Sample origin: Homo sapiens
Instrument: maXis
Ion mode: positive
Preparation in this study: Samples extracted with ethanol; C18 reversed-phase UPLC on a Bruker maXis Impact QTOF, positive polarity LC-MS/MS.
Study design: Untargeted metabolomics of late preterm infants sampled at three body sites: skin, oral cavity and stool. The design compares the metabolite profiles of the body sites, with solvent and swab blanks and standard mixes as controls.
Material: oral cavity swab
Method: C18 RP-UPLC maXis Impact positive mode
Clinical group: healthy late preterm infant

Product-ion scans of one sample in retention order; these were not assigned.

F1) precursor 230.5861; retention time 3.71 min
Intense [50-100%]: m/z 105.041	149.069	215.036
Moderate [15-50%]: m/z 179.013	197.024
Faint [0-15%]: m/z 77.044	95.056	106.044	150.073	161.001	163.038	198.028	216.039

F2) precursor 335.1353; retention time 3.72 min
Intense [50-100%]: m/z 105.040	215.036	230.084	285.082
Moderate [15-50%]: m/z 149.069	163.038	179.013	181.050	197.024	207.067	267.070
Faint [0-15%]: m/z 95.056	106.044	145.026	161.001	198.028	216.040	225.078	231.086	233.048	249.058	268.073	286.086

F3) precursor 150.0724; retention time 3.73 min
Intense [50-100%]: m/z 105.042
Moderate [15-50%]: m/z 77.044	95.055
Faint [0-15%]: m/z 106.046

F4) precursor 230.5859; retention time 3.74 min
Intense [50-100%]: m/z 105.041	149.069	215.036
Moderate [15-50%]: m/z 179.013	197.024
Faint [0-15%]: m/z 77.044	95.055	106.044	150.072	161.002	163.038	198.028	216.039

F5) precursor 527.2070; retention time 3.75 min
Intense [50-100%]: m/z 181.061
Moderate [15-50%]: m/z 185.092
Faint [0-15%]: m/z 153.064	155.079	182.065	199.073	325.111

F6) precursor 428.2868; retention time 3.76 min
Intense [50-100%]: m/z 89.065	133.093
Moderate [15-50%]: m/z 73.033	80.061	87.050	102.075	105.040	124.089	149.068	177.123	233.094	273.087
Faint [0-15%]: m/z 58.048	90.069	99.048	107.079	111.082	115.082	131.081	134.097	137.105	146.102	155.107	163.039	177.093	201.124	215.035	217.096	218.151	221.127	229.058	230.082	247.108	425.240	425.274	425.744

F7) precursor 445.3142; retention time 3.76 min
Intense [50-100%]: m/z 233.092
Faint [0-15%]: m/z 89.065	133.094	177.123	234.096

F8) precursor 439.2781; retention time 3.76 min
Intense [50-100%]: m/z 233.092
Moderate [15-50%]: m/z 89.066	133.094
Faint [0-15%]: m/z 102.074	177.123	212.998	239.015	283.041

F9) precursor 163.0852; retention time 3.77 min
Intense [50-100%]: m/z 105.042
Moderate [15-50%]: m/z 77.043	95.056	119.008
Faint [0-15%]: m/z 100.998	105.076	106.048	137.021

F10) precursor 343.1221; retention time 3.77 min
Intense [50-100%]: m/z 105.040	163.085
Moderate [15-50%]: m/z 181.060	283.043
Faint [0-15%]: m/z 106.043	140.058	149.068	153.063	164.088	182.064	212.999	215.033	239.017	285.080

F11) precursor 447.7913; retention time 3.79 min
Intense [50-100%]: m/z 89.065	133.094	177.121	233.091	234.096	235.099
Moderate [15-50%]: m/z 102.074	105.039	149.069	181.060	251.094
Faint [0-15%]: m/z 80.059	87.050	103.046	124.088	131.078	144.086	163.088	165.100	166.099	174.083	207.069	209.129	215.035	218.110	221.150	230.083	240.123	262.138	267.070	277.111	285.083	301.114	309.083	425.245	445.260

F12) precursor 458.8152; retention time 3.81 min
Intense [50-100%]: m/z 89.066	133.094
Moderate [15-50%]: m/z 102.075	177.123	233.091
Faint [0-15%]: m/z 73.034	80.060	87.050	90.070	105.040	107.076	115.082	124.089	131.078	134.097	144.086	146.103	149.070	155.109	175.108	178.127	221.153	234.096	247.072	247.107	249.160	251.140	251.177	265.179	301.114

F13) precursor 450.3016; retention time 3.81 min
Intense [50-100%]: m/z 89.066	133.095
Moderate [15-50%]: m/z 73.033	80.060	102.074	124.089	177.122
Faint [0-15%]: m/z 58.048	87.049	105.039	111.079	131.079	134.097	146.103	149.069	151.049	155.108	209.094	215.033	233.092	234.094	237.126	239.071	251.088	285.077	433.250	435.254	447.260	447.766

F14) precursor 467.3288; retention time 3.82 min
Intense [50-100%]: m/z 89.065	133.094
Moderate [15-50%]: m/z 144.087	177.123
Faint [0-15%]: m/z 73.033	80.060	87.051	90.069	102.073	105.040	107.076	111.081	124.088	131.078	134.098	146.103	155.107	166.102	174.082	175.105	178.126	196.097	207.065	218.113	221.152	233.090	240.126	251.095	261.126	262.140	277.112	315.171	321.138	447.261	447.765	465.275

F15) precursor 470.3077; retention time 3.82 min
Intense [50-100%]: m/z 89.065	133.094	177.123
Moderate [15-50%]: m/z 144.086	233.091	261.125	277.113	447.260	467.285
Faint [0-15%]: m/z 73.034	80.061	87.050	90.070	102.075	105.039	124.089	149.070	155.109	166.100	174.082	178.124	196.098	207.068	218.110	221.153	240.127	251.094	262.138	263.140	265.155	284.153	321.140	468.291

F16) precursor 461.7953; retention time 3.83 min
Intense [50-100%]: m/z 89.065	133.094
Moderate [15-50%]: m/z 102.074	124.089	177.123	233.091	251.177
Faint [0-15%]: m/z 73.033	80.060	87.050	90.069	97.108	105.040	111.080	125.108	131.078	134.095	144.085	149.069	178.130	181.057	215.034	245.124	247.069	247.102	249.121	249.163	251.137	252.176	253.158	271.103	283.047	283.194	285.082	289.113	305.176

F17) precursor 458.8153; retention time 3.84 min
Intense [50-100%]: m/z 89.065	133.094	233.091
Moderate [15-50%]: m/z 177.122	215.035	249.162	285.082
Faint [0-15%]: m/z 73.034	80.061	87.049	102.074	103.044	105.038	107.091	124.091	144.085	146.103	149.067	151.049	163.039	179.011	181.055	197.023	234.089	247.103	251.139	251.178	257.082	263.093	267.068	289.114	295.069	301.113	325.145	421.176	457.264

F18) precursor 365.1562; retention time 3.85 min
Intense [50-100%]: m/z 215.036
Moderate [15-50%]: m/z 179.012	197.024	251.140	267.070	285.082	349.220	365.159
Faint [0-15%]: m/z 81.073	105.039	109.071	121.105	125.105	135.088	141.100	149.067	149.103	160.997	163.121	165.100	167.082	181.053	207.116	209.083	216.040	231.112	233.046	233.094	238.055	249.163	282.099	291.173	293.152	309.183	317.051	363.192

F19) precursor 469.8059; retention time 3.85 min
Intense [50-100%]: m/z 89.065	133.093
Moderate [15-50%]: m/z 73.033	80.061	102.075	124.089	177.122	467.286
Faint [0-15%]: m/z 87.050	90.069	105.040	111.079	131.078	134.098	139.082	146.103	149.068	155.109	181.057	190.128	215.035	233.091	245.082	253.036	261.122	262.128	263.103	263.139	267.070	275.099	277.110	283.041	285.084	369.037	447.260	468.306

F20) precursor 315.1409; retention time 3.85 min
Intense [50-100%]: m/z 149.069
Moderate [15-50%]: m/z 105.040	156.086
Faint [0-15%]: m/z 92.056	108.051	150.072	154.070	157.089	158.018	313.095

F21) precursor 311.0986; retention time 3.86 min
Intense [50-100%]: m/z 156.086
Moderate [15-50%]: m/z 92.055	108.051	156.021	311.099
Faint [0-15%]: m/z 110.067	127.057	141.062	154.070	155.078	157.089	173.068	218.035	230.093	245.117

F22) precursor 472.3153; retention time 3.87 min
Intense [50-100%]: m/z 89.065	133.094
Moderate [15-50%]: m/z 73.033	80.060	102.074	124.088	149.068	177.122	233.094	261.123	263.102	265.158	469.294
Faint [0-15%]: m/z 58.045	87.049	105.038	111.077	117.097	131.092	146.101	151.123	197.024	215.034	221.149	231.078	233.043	234.094	247.102	267.069	283.044	285.084	295.066	313.077	315.167	469.777	470.284

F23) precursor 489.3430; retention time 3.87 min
Intense [50-100%]: m/z 89.065	133.094
Moderate [15-50%]: m/z 144.086	177.123	221.151
Faint [0-15%]: m/z 73.035	87.049	102.075	124.088	131.077	146.104	149.071	155.110	166.098	178.128	181.059	199.136	207.066	218.112	233.090	240.127	251.094	261.127	277.116	279.144	279.172	281.150	281.189	283.183	301.107	311.096	319.122	321.141	375.220	469.274	469.772

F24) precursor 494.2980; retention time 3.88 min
Intense [50-100%]: m/z 494.299
Moderate [15-50%]: m/z 133.093	491.288	491.792
Faint [0-15%]: m/z 89.065	105.041	144.085	149.065	151.048	166.101	177.121	179.012	181.059	197.023	209.082	215.035	221.151	233.091	243.136	251.097	261.114	267.072	268.074	277.108	281.155	281.190	283.165	285.080	301.114	303.047	303.130	311.100	353.145	469.275	469.775	492.290

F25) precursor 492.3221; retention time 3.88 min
Intense [50-100%]: m/z 89.066	133.093
Moderate [15-50%]: m/z 102.074	124.087	177.123	215.035	267.067	281.187	285.083	301.114	303.044	489.294
Faint [0-15%]: m/z 73.032	80.059	87.050	105.041	134.099	144.087	149.069	155.106	181.061	197.022	207.065	218.114	221.153	223.113	233.089	234.096	240.126	249.058	263.100	265.153	281.153	283.045	283.166	303.160

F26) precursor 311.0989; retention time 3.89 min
Intense [50-100%]: m/z 156.086
Moderate [15-50%]: m/z 92.055	108.051	156.021	311.099
Faint [0-15%]: m/z 110.067	125.065	127.058	141.062	149.069	154.070	155.078	157.089	173.068	218.035	230.093	245.118

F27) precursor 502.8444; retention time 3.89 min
Intense [50-100%]: m/z 89.065	133.094
Moderate [15-50%]: m/z 102.075	124.089	177.123
Faint [0-15%]: m/z 73.033	80.061	87.050	90.068	111.080	131.078	134.098	144.086	146.104	149.068	155.109	166.098	178.124	188.113	197.024	209.085	215.037	221.152	233.091	267.070	283.189	285.081	293.152	295.065	313.077	501.291

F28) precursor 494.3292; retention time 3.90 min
Intense [50-100%]: m/z 89.066	133.095
Moderate [15-50%]: m/z 73.033	80.059	102.074	124.088	177.123	215.034	267.070	285.080
Faint [0-15%]: m/z 87.049	88.053	90.068	107.076	111.080	117.100	131.078	134.098	146.103	149.067	155.109	175.103	179.009	181.060	197.025	233.094	249.055	281.030	281.151	283.042	283.163	301.110	303.049	305.048	491.287	491.789

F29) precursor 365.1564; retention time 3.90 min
Intense [50-100%]: m/z 197.025	215.035	365.159
Moderate [15-50%]: m/z 105.040	175.123	179.014	251.139	267.070	285.081	349.220	363.197
Faint [0-15%]: m/z 95.094	97.073	107.090	123.087	135.090	139.083	149.070	159.089	161.000	165.098	167.079	187.075	191.036	198.026	216.040	233.098	233.125	243.113	247.103	261.140	289.154	293.154	335.198	347.205

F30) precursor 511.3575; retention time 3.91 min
Intense [50-100%]: m/z 89.065	133.094	177.123
Moderate [15-50%]: m/z 124.089	144.085	221.151
Faint [0-15%]: m/z 80.060	87.050	102.075	105.039	107.077	111.080	131.079	134.098	146.103	149.068	155.109	166.101	175.106	178.126	181.060	188.113	196.099	207.068	218.109	233.091	240.124	251.096	262.139	277.117	283.045	305.156	331.195	491.290	491.795	509.302

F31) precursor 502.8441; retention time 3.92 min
Intense [50-100%]: m/z 89.065	133.094
Moderate [15-50%]: m/z 87.048	102.074	124.089	177.123	215.035	267.068	285.081	295.066	313.079
Faint [0-15%]: m/z 73.032	80.060	103.046	105.042	111.081	131.078	134.097	144.086	146.102	149.070	166.099	181.059	197.025	221.151	233.093	277.123	286.090	293.150	295.169	319.121	501.286

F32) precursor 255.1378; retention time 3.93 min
Intense [50-100%]: m/z 105.040	149.069
Faint [0-15%]: m/z 77.044	95.055	106.043	121.036	150.070	169.094	179.079	197.026

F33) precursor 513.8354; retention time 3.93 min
Intense [50-100%]: m/z 89.066	133.094
Moderate [15-50%]: m/z 80.060	102.074	124.089	177.122	233.092	305.154
Faint [0-15%]: m/z 73.033	87.049	90.069	109.107	111.081	113.063	131.077	134.098	135.125	144.086	145.057	146.104	155.111	159.111	166.100	175.106	175.160	193.169	211.184	218.114	221.152	277.123	283.049	303.135	511.321

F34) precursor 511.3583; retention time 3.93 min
Intense [50-100%]: m/z 89.065	133.093
Moderate [15-50%]: m/z 177.124	181.061	221.153	233.092	509.303
Faint [0-15%]: m/z 73.034	80.059	87.048	102.075	103.046	124.090	134.097	137.102	144.085	146.103	149.069	155.078	155.110	166.101	183.092	207.075	218.112	234.096	251.092	265.180	267.171	283.040	285.085	299.108	301.110	303.140	303.178	305.154	491.294

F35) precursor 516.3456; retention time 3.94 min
Intense [50-100%]: m/z 89.066	133.094
Moderate [15-50%]: m/z 73.034	102.075	124.089	177.123	211.181	305.152
Faint [0-15%]: m/z 80.060	87.050	103.046	107.075	109.109	111.080	117.099	127.045	134.098	135.125	146.102	155.111	193.171	221.154	233.090	303.147	307.168	513.305	513.810	514.316

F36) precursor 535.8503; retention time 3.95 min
Intense [50-100%]: m/z 89.066	133.094	177.123
Moderate [15-50%]: m/z 144.086
Faint [0-15%]: m/z 73.034	80.060	87.051	90.069	102.074	124.088	131.078	134.098	146.104	155.108	166.101	175.107	178.126	188.115	221.152	233.087	251.095	277.114	283.195	284.154	331.190	513.301	523.304

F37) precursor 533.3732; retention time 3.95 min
Intense [50-100%]: m/z 89.065	133.094
Moderate [15-50%]: m/z 144.085	177.123
Faint [0-15%]: m/z 80.061	87.051	102.074	107.076	124.088	131.079	134.098	146.102	155.110	166.101	175.106	178.127	188.118	207.069	221.150	233.092	277.114	323.166	325.151	347.191	513.307

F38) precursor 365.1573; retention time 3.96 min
Intense [50-100%]: m/z 365.159
Moderate [15-50%]: m/z 105.040	149.069	174.085	179.011	181.051	197.025	215.036	251.096	277.110	349.220	363.200	363.237
Faint [0-15%]: m/z 81.071	93.076	99.050	101.067	121.108	123.087	131.094	133.111	139.064	145.110	147.092	152.073	161.073	163.122	207.068	217.088	217.157	233.081	251.144	285.078	347.210

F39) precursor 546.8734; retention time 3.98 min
Intense [50-100%]: m/z 133.094	337.125
Moderate [15-50%]: m/z 89.066	177.123	338.127
Faint [0-15%]: m/z 80.061	87.049	102.074	124.088	134.097	144.086	146.103	155.109	175.107	221.151	233.092	545.321

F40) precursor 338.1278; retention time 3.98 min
Intense [50-100%]: m/z 197.026	215.037	275.074	297.059	338.128
Moderate [15-50%]: m/z 79.059	105.039	111.087	137.065	145.109	149.104	163.089	201.036	225.084	241.088	259.104	261.056	267.072	277.109	285.082	293.084	335.206	336.202
